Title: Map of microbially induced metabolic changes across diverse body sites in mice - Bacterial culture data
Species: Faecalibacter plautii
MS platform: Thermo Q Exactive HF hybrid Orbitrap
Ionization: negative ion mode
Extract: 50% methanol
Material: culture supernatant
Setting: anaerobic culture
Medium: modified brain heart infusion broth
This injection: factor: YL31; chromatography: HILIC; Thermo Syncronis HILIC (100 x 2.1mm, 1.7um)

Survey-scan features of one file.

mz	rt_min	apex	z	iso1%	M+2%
575.229	8.58	9.1e4	1	26	-
423.161	8.58	7.7e4	2	33	-
253.986	8.58	6.2e4	-	-	-
395.203	8.58	5.6e4	-	-	-
191.986	8.58	3.3e4	-	-	-
155.059	8.58	3.2e4	-	-	-
215.066	8.58	3.1e4	-	-	-
310.151	8.58	3.1e4	-	-	-
333.140	8.58	2.9e4	-	-	-
209.997	8.58	2.8e4	-	-	-
420.233	8.58	2.6e4	-	-	-
93.045	8.58	2.6e4	-	-	-
444.227	8.58	2.5e4	-	-	-
309.004	8.58	2.4e4	-	-	-
381.187	8.58	1.7e4	-	-	-
698.309	8.58	1.5e4	-	-	-
110.072	8.58	1.4e4	-	-	-
174.101	8.59	8.3e4	-	-	-
219.109	8.59	5.8e4	-	-	-
156.077	8.59	4.9e4	-	-	-
203.928	8.59	3.4e4	-	-	-
114.949	8.59	2.7e4	-	-	-
257.065	8.59	2.2e4	-	-	-
289.114	8.59	1.6e4	-	-	-
670.776	8.59	1.1e4	-	-	-
359.228	8.59	1.1e4	-	-	-
374.130	8.60	6.9e4	1	13	-
644.306	8.60	6.3e4	-	-	-
344.090	8.60	5.9e4	-	-	-
243.061	8.60	3.1e4	-	-	-
382.172	8.60	1.4e4	-	-	-
488.198	8.61	8.6e4	-	-	-
146.923	8.61	5.3e4	1	13	-
192.928	8.61	4.8e4	-	-	-
333.058	8.61	4.5e4	-	-	-
335.156	8.61	3.1e4	-	-	-
491.161	8.61	1.9e4	-	-	-
373.208	8.61	1.3e4	-	-	-
102.937	8.61	1.3e4	-	-	-
297.021	8.61	1.1e4	-	-	-
347.119	8.61	1.1e4	-	-	-
117.919	8.63	5.6e4	-	-	-
100.926	8.63	4.7e4	-	-	-
404.140	8.63	3.6e4	-	-	-
270.156	8.63	3.1e4	-	-	-
462.182	8.63	2.6e4	-	-	-
119.924	8.63	2.0e4	-	-	-
444.172	8.63	2.0e4	-	-	-
406.218	8.63	1.9e4	-	-	-
331.124	8.63	1.5e4	-	-	-
348.103	8.63	1.2e4	-	-	-
322.043	8.64	8.9e4	1	9	-
264.145	8.64	6.6e4	-	-	-
255.109	8.64	5.7e4	-	-	-
224.067	8.64	3.9e4	-	-	-
389.130	8.64	3.4e4	-	-	-
171.040	8.64	3.3e4	-	-	-
317.145	8.64	3.1e4	-	-	-
361.135	8.64	1.5e4	-	-	-
145.098	8.64	1.1e4	-	-	-
244.140	8.65	5.2e4	-	-	-
100.914	8.65	1.9e4	-	-	-
175.957	8.65	1.8e4	-	-	-
90.933	8.65	1.8e4	-	-	-
115.897	8.65	1.6e4	-	-	-
362.049	8.65	1.2e4	-	-	-
211.083	8.66	8.5e4	-	-	-
230.125	8.66	8.1e4	-	-	-
172.946	8.66	2.6e4	-	-	-
300.048	8.66	2.2e4	-	-	-
219.061	8.66	2.2e4	-	-	-
443.630	8.66	2.0e4	2	32	-
318.129	8.66	1.9e4	-	-	-
201.051	8.66	1.7e4	-	-	-
146.927	8.66	1.3e4	-	-	-
173.962	8.66	1.2e4	-	-	-
313.187	8.66	1.1e4	-	-	-
709.242	8.66	1.1e4	-	-	-
241.093	8.68	5.6e4	-	-	-
145.931	8.68	5.0e4	-	-	-
247.056	8.68	3.8e4	-	-	-
260.088	8.68	3.7e4	-	-	-
549.214	8.68	1.7e4	-	-	-
100.952	8.68	1.6e4	-	-	-
259.021	8.68	1.4e4	-	-	-
84.938	8.68	1.3e4	-	-	-
83.931	8.68	1.1e4	-	-	-
239.015	8.69	8.9e4	-	-	-
260.124	8.69	2.4e4	-	-	-
171.931	8.69	1.4e4	-	-	-
200.934	8.69	1.2e4	-	-	-
102.932	8.70	8.3e4	-	-	-
142.928	8.70	7.8e4	-	-	-
117.919	8.70	7.6e4	-	-	-
129.936	8.70	6.6e4	-	-	-
114.988	8.70	4.6e4	-	-	-
226.965	8.70	3.8e4	-	-	-
302.146	8.70	3.6e4	-	-	-
128.928	8.70	3.4e4	-	-	-
174.925	8.70	2.5e4	-	-	-
97.931	8.70	2.4e4	-	-	-
163.897	8.70	1.9e4	-	-	-
245.946	8.70	1.6e4	-	-	-
160.935	8.70	1.6e4	-	-	-
174.933	8.70	1.3e4	-	-	-
119.907	8.70	1.3e4	-	-	-
157.900	8.70	1.3e4	-	-	-
102.988	8.70	1.2e4	-	-	-
289.032	8.70	1.2e4	-	-	-
177.902	8.70	1.2e4	-	-	-
217.118	8.71	2.6e4	-	-	-
283.103	8.71	2.4e4	1	17	-
157.967	8.71	2.2e4	-	-	-
189.920	8.71	1.1e4	-	-	-
331.161	8.73	3.4e4	-	-	-
540.169	8.73	1.5e4	-	-	-
228.063	8.74	1.2e4	-	-	-
243.930	8.75	4.0e4	-	-	-
621.198	8.75	3.9e4	-	-	-
132.867	8.75	3.2e4	-	-	-
273.977	8.75	2.1e4	-	-	-
210.949	8.75	2.0e4	-	-	-
185.946	8.75	1.8e4	-	-	-
186.933	8.75	1.4e4	-	-	-
227.936	8.75	1.2e4	-	-	-
229.936	8.76	8.3e4	-	-	-
292.922	8.76	8.2e4	-	-	-
216.927	8.76	7.8e4	-	-	-
296.819	8.76	7.4e4	1	21	-
226.829	8.76	5.6e4	-	-	-
188.941	8.76	3.9e4	1	13	-
203.103	8.76	3.8e4	-	-	-
237.897	8.76	2.5e4	-	-	-
80.963	8.76	2.2e4	-	-	-
382.075	8.76	2.1e4	-	-	-
314.904	8.76	1.8e4	-	-	-
224.881	8.76	1.5e4	-	-	-
390.869	8.76	1.4e4	-	-	-
132.946	8.76	1.3e4	-	-	-
186.964	8.76	1.3e4	-	-	-
157.930	8.76	1.2e4	-	-	-
288.130	8.76	1.2e4	-	-	-
198.917	8.76	1.2e4	-	-	-
195.886	8.76	1.1e4	-	-	-
180.899	8.76	1.0e4	-	-	-
147.029	8.77	9.8e4	1	7	-
208.916	8.77	8.5e4	-	-	-
88.988	8.77	5.5e4	-	-	-
278.898	8.77	5.5e4	-	-	-
216.853	8.77	5.4e4	-	-	-
180.930	8.77	2.5e4	-	-	-
241.891	8.77	2.1e4	-	-	-
333.998	8.77	2.1e4	-	-	-
101.024	8.77	2.0e4	-	-	-
129.019	8.77	1.8e4	-	-	-
306.967	8.77	1.6e4	-	-	-
179.884	8.77	1.6e4	-	-	-
251.876	8.77	1.6e4	-	-	-
260.887	8.77	1.5e4	-	-	-
117.019	8.77	1.3e4	-	-	-
330.869	8.77	1.2e4	-	-	-
217.853	8.77	1.2e4	-	-	-
180.921	8.77	1.2e4	-	-	-
246.061	8.77	1.1e4	-	-	-
165.019	8.79	7.4e4	1	8	-
251.912	8.79	7.3e4	-	-	-
161.045	8.79	6.8e4	1	6	-
57.975	8.79	4.6e4	-	-	-
549.177	8.79	3.4e4	-	-	-
504.145	8.79	3.3e4	1	18	-
242.942	8.79	3.3e4	-	-	-
207.050	8.79	3.2e4	-	-	-
145.014	8.79	2.7e4	-	-	-
215.066	8.79	2.5e4	-	-	-
531.192	8.79	2.4e4	1	19	-
149.045	8.79	2.2e4	-	-	-
403.134	8.79	2.2e4	1	19	-
550.189	8.79	1.9e4	2	53	-
84.009	8.79	1.5e4	-	-	-
288.107	8.79	1.5e4	-	-	-
248.908	8.79	1.4e4	-	-	-
278.980	8.79	1.3e4	-	-	-
119.976	8.79	1.2e4	-	-	-
310.879	8.79	1.2e4	-	-	-
61.988	8.80	8.9e4	-	-	-
178.948	8.80	6.8e4	-	-	-
275.124	8.80	6.7e4	-	-	-
137.035	8.80	6.0e4	-	-	-
296.064	8.80	4.7e4	1	12	36
304.913	8.80	3.9e4	-	-	-
96.952	8.80	3.0e4	-	-	-
135.970	8.80	2.1e4	-	-	-
78.946	8.80	1.2e4	-	-	-
118.966	8.81	1.1e4	-	-	-
118.926	8.82	2.7e4	-	-	-
117.928	8.83	9.7e4	-	-	-
116.035	8.83	2.7e4	-	-	-
195.905	8.83	1.6e4	-	-	-
114.934	8.85	4.5e4	-	-	-
171.910	8.87	6.9e4	-	-	-
173.962	8.87	1.1e4	-	-	-
243.967	8.88	9.5e4	-	-	-
145.931	8.88	4.3e4	-	-	-
188.949	8.88	3.4e4	-	-	-
172.946	8.90	1.3e4	-	-	-
229.951	8.90	1.2e4	-	-	-
244.967	8.90	1.2e4	-	-	-
100.914	8.91	2.0e4	-	-	-
202.957	8.91	1.4e4	-	-	-
100.926	8.93	6.0e4	-	-	-
100.952	8.93	2.0e4	-	-	-
119.924	8.93	1.2e4	-	-	-
175.957	8.95	1.3e4	-	-	-
100.926	8.96	5.2e4	-	-	-
578.686	8.97	3.2e4	2	52	-
97.931	8.97	2.7e4	-	-	-
116.035	8.99	2.8e4	-	-	-
331.106	8.99	2.3e4	-	-	-
100.926	9.00	5.8e4	-	-	-
115.897	9.00	1.8e4	-	-	-
145.926	9.01	2.0e4	-	-	-
157.967	9.01	1.9e4	-	-	-
245.946	9.01	1.6e4	-	-	-
117.919	9.02	8.4e4	-	-	-
134.864	9.02	2.5e4	-	-	-
134.865	9.02	1.6e4	-	-	-
261.977	9.02	1.2e4	-	-	-
233.930	9.04	1.1e4	-	-	-
115.943	9.05	1.9e4	-	-	-
83.931	9.05	1.4e4	-	-	-
115.897	9.06	1.9e4	-	-	-
100.914	9.09	2.3e4	-	-	-
98.972	9.09	1.2e4	-	-	-
119.907	9.10	2.0e4	-	-	-
142.928	9.12	9.6e4	-	-	-
117.924	9.12	2.4e4	-	-	-
331.103	9.12	1.2e4	-	-	-
119.924	9.14	1.4e4	-	-	-
158.900	9.15	1.3e4	-	-	-
100.926	9.16	6.2e4	-	-	-
102.932	9.18	9.1e4	-	-	-
183.933	9.18	6.3e4	-	-	-
116.035	9.18	2.9e4	1	7	-
101.941	9.18	2.8e4	-	-	-
100.914	9.19	2.2e4	-	-	-
115.897	9.19	1.6e4	-	-	-
101.924	9.19	1.5e4	-	-	-
132.867	9.20	4.3e4	-	-	-
116.035	9.24	2.9e4	-	-	-
97.931	9.24	2.7e4	-	-	-
146.927	9.24	1.8e4	-	-	-
100.926	9.26	6.1e4	-	-	-
146.921	9.26	5.1e4	-	-	-
158.900	9.28	1.3e4	-	-	-
144.955	9.29	1.1e4	-	-	-
331.106	9.30	1.9e4	-	-	-
174.926	9.31	1.1e4	-	-	-
286.094	9.31	1.1e4	-	-	-
155.873	9.31	1.1e4	-	-	-
97.931	9.34	2.5e4	-	-	-
100.926	9.35	5.3e4	-	-	-
101.941	9.35	2.7e4	-	-	-
100.952	9.36	1.9e4	-	-	-
115.944	9.38	1.7e4	-	-	-
119.924	9.39	1.5e4	-	-	-
114.934	9.40	3.1e4	-	-	-
101.941	9.40	2.7e4	-	-	-
144.891	9.42	1.1e4	-	-	-
84.938	9.42	1.1e4	-	-	-
146.927	9.43	2.2e4	-	-	-
137.891	9.43	1.9e4	-	-	-
100.926	9.48	5.2e4	-	-	-
145.931	9.48	2.2e4	-	-	-
224.802	9.52	1.7e4	-	-	-
83.931	9.55	1.3e4	-	-	-
129.936	9.57	2.7e4	-	-	-
114.934	9.59	3.2e4	-	-	-
189.920	9.59	2.3e4	-	-	-
145.931	9.59	2.1e4	-	-	-
331.106	9.60	1.9e4	-	-	-
100.914	9.62	1.5e4	-	-	-
83.931	9.63	1.1e4	-	-	-
158.900	9.63	1.1e4	-	-	-
145.931	9.64	1.9e4	-	-	-
173.925	9.67	1.1e5	-	-	-
100.926	9.67	5.6e4	-	-	-
101.941	9.67	2.3e4	-	-	-
128.928	9.68	3.4e4	-	-	-
132.900	9.68	2.9e4	-	-	-
117.055	9.68	1.1e4	-	-	-
331.106	9.71	1.5e4	-	-	-
145.931	9.72	1.8e4	-	-	-
117.919	9.73	6.4e4	-	-	-
114.934	9.73	2.8e4	-	-	-
100.914	9.77	1.7e4	-	-	-
312.835	9.78	4.1e4	-	-	-
328.809	9.78	3.1e4	-	-	-
136.892	9.81	1.4e4	-	-	-
195.050	9.82	1.9e4	-	-	-
331.106	9.82	1.8e4	-	-	-
119.907	9.83	4.2e4	-	-	-
116.035	9.83	3.7e4	-	-	-
83.931	9.83	1.1e4	-	-	-
100.952	9.86	1.6e4	-	-	-
145.931	9.88	1.6e4	-	-	-
97.931	9.91	2.2e4	-	-	-
331.106	9.91	1.3e4	-	-	-
352.852	9.91	1.1e4	-	-	-
117.928	9.92	5.0e4	-	-	-
100.926	9.93	3.7e4	-	-	-
114.934	9.93	2.2e4	-	-	-
96.969	9.97	3.0e4	-	-	-
101.941	9.97	1.9e4	-	-	-
115.943	9.97	1.2e4	-	-	-
100.914	9.98	1.5e4	-	-	-
207.836	10.00	4.4e4	-	-	-
145.931	10.00	1.3e4	-	-	-
179.891	10.00	1.2e4	-	-	-
142.928	10.01	7.0e4	-	-	-
100.926	10.06	3.4e4	-	-	-
331.106	10.06	1.5e4	1	20	-
233.930	10.07	2.1e4	-	-	-
163.897	10.09	7.9e4	-	-	-
115.897	10.11	1.1e4	-	-	-
96.969	10.15	2.3e4	-	-	-
100.914	10.15	1.2e4	-	-	-
114.934	10.16	2.2e4	-	-	-
101.941	10.21	1.5e4	-	-	-
331.106	10.22	1.3e4	-	-	-
100.926	10.24	3.2e4	-	-	-
145.931	10.27	1.2e4	-	-	-
205.839	10.29	7.4e4	-	-	-
331.107	10.29	1.2e4	-	-	-
101.941	10.30	1.5e4	-	-	-
179.055	10.30	1.3e4	1	12	-
100.952	10.30	1.1e4	-	-	-
146.923	10.31	3.3e4	-	-	-
97.931	10.33	1.3e4	-	-	-
116.035	10.36	2.4e4	-	-	-
125.873	10.43	2.1e4	-	-	-
101.941	10.44	1.5e4	-	-	-
117.924	10.44	1.1e4	-	-	-
142.928	10.45	4.9e4	-	-	-
225.896	10.45	2.3e4	-	-	-
207.836	10.46	7.3e4	-	-	-
209.833	10.46	2.2e4	-	-	-
217.864	10.48	4.0e4	1	2	-
97.931	10.48	1.4e4	-	-	-
100.926	10.51	2.3e4	-	-	-
116.035	10.53	2.7e4	-	-	-
100.925	10.55	2.5e4	-	-	-
331.106	10.55	1.1e4	-	-	-
101.941	10.57	1.4e4	-	-	-
215.867	10.59	6.2e4	-	-	-
265.850	10.59	1.1e4	-	-	-
127.870	10.60	1.2e4	-	-	-
117.919	10.62	3.1e4	-	-	-
100.926	10.62	2.3e4	1	10	-
118.924	10.64	4.4e4	-	-	-
171.946	10.68	1.9e4	-	-	-
100.926	10.69	1.9e4	-	-	-
116.035	10.73	2.4e4	-	-	-
117.919	10.87	2.5e4	-	-	-
116.035	10.87	2.2e4	-	-	-
96.969	10.87	1.2e4	-	-	-
197.807	10.89	4.7e4	-	-	-
117.928	10.89	2.8e4	-	-	-
255.821	10.89	1.6e4	-	-	-
257.818	10.89	1.5e4	-	-	-
195.810	10.91	3.7e4	-	-	-
199.804	10.91	2.0e4	-	-	-
114.934	10.92	1.1e4	-	-	-
117.919	10.93	2.7e4	-	-	-
100.926	10.97	1.9e4	-	-	-
125.873	10.97	1.8e4	-	-	-
116.035	10.98	2.3e4	1	6	-
117.928	11.01	2.5e4	-	-	-
192.928	11.02	2.8e4	-	-	-
117.919	11.08	2.7e4	-	-	-
116.035	11.13	2.2e4	1	7	-
100.926	11.16	1.8e4	-	-	-
331.107	11.22	1.1e4	-	-	-
192.928	11.23	3.3e4	-	-	-
117.919	11.25	2.9e4	-	-	-
144.066	11.42	1.3e4	-	-	-
100.926	11.44	1.2e4	-	-	-
116.035	11.46	2.2e4	-	-	-
100.926	11.46	1.7e4	-	-	-
116.035	11.55	2.3e4	-	-	-
331.106	11.55	1.1e4	-	-	-
100.926	11.56	1.7e4	-	-	-
114.934	11.63	1.2e4	-	-	-
101.941	11.64	1.0e4	-	-	-
117.928	11.66	2.5e4	-	-	-
117.928	11.74	2.3e4	-	-	-
114.934	11.74	1.1e4	-	-	-
100.926	11.78	1.8e4	-	-	-
100.926	11.82	1.4e4	-	-	-
118.924	11.96	3.2e4	-	-	-
